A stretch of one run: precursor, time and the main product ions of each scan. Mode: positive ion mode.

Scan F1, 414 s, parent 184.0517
Very strong [50-100%]: 161.035, 170.041
Strong [15-50%]: 84.960, 143.998, 152.031, 174.973, 179.052, 182.047
Medium [4-15%]: 81.070, 101.948, 129.066, 141.959, 142.021, 144.970, 160.932, 162.999, 167.046, 171.082, 175.004, 177.969, 179.977, 180.055

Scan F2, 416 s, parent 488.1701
Very strong [50-100%]: 244.061, 272.055, 488.169
Strong [15-50%]: 189.056, 273.059, 471.181
Medium [4-15%]: 175.037, 201.047, 229.087, 245.064, 274.065, 309.143, 470.155, 472.179
Weak [0-4%]: 159.115, 203.069, 215.077, 255.098, 259.097, 265.080, 270.081, 472.139

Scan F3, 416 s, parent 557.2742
Very strong [50-100%]: 557.273
Strong [15-50%]: 161.061, 395.185, 455.207
Medium [4-15%]: 145.100, 171.082, 171.116, 175.115, 229.078, 271.166, 319.164, 331.127, 335.161, 336.167, 351.193, 353.167, 379.157, 393.207, 396.182, 411.213, 419.181, 456.206

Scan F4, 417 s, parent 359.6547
Very strong [50-100%]: 177.042, 195.056, 218.070
Strong [15-50%]: 97.100, 141.024, 159.032, 161.062, 163.075, 189.049, 200.059, 205.054, 210.102, 223.072, 234.095, 235.081, 236.076, 241.085, 255.101, 262.916, 285.124, 307.125, 335.070

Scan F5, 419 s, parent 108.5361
Very strong [50-100%]: 98.512
Medium [4-15%]: 86.007, 96.012, 98.016, 105.539

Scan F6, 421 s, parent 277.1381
Very strong [50-100%]: 277.137
Strong [15-50%]: 130.998, 156.038
Medium [4-15%]: 81.068, 148.038, 149.011, 195.015, 229.996, 234.946, 234.989, 236.942, 248.938, 252.960, 257.268, 262.002, 264.068, 266.073, 268.133, 269.049, 272.763, 273.089, 275.078

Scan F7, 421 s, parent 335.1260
Very strong [50-100%]: 189.054, 335.124
Strong [15-50%]: 190.056, 231.101
Medium [4-15%]: 117.073, 127.040, 131.053, 187.041, 236.863, 256.082, 262.150, 276.891, 278.902, 282.064, 300.911
Weak [0-4%]: 155.038, 219.089, 225.041, 242.999, 272.141, 310.070, 325.313

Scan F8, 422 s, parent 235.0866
Very strong [50-100%]: 175.034
Strong [15-50%]: 184.040, 193.047, 194.056, 203.063, 215.813, 226.082
Medium [4-15%]: 99.989, 144.010, 146.995, 147.030, 152.060, 157.023, 161.036, 175.225, 176.061, 178.031, 185.066, 186.028, 196.047, 212.066, 221.079

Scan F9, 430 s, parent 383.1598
Very strong [50-100%]: 134.060, 383.164
Strong [15-50%]: 145.064, 152.067, 218.116, 266.071, 371.108
Medium [4-15%]: 155.086, 161.098, 166.048, 174.128, 187.078, 199.074, 218.077, 219.122, 229.086, 232.096, 257.064, 275.076, 303.055, 343.711, 380.108

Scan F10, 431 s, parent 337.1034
Very strong [50-100%]: 337.106
Strong [15-50%]: 310.109
Medium [4-15%]: 144.843, 145.102, 153.021, 155.089, 159.028, 177.046, 195.052, 229.086, 236.123, 251.074, 265.076, 270.071, 282.073, 284.096, 314.687, 318.258, 323.685, 326.927, 328.687, 335.191

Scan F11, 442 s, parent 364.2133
Very strong [50-100%]: 107.085, 119.085, 121.099, 124.985, 131.087, 133.104, 155.084, 170.037, 177.040, 263.152, 270.229, 279.119, 295.261, 323.188, 332.056, 333.174, 348.237
Strong [15-50%]: 140.958, 159.118, 203.090, 253.077, 314.681

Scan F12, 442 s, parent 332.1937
Very strong [50-100%]: 177.043, 195.055, 314.179, 323.189
Strong [15-50%]: 98.975, 135.116, 147.118, 149.057, 159.031, 175.023, 175.144, 187.150, 195.084, 197.132, 199.147, 219.049, 252.120, 272.157, 294.169, 308.189, 314.687, 323.693

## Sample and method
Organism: Citrus sinensis
Acquired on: maXis 4G
Preparation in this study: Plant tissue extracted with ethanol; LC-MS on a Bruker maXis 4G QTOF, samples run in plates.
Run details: hlb disease rating: 4.5; material: Roots; strain: Ruby Red; genotype: rootstock: 897 (Cleo x Flying Dragon Trifoliate); health: Sick
Data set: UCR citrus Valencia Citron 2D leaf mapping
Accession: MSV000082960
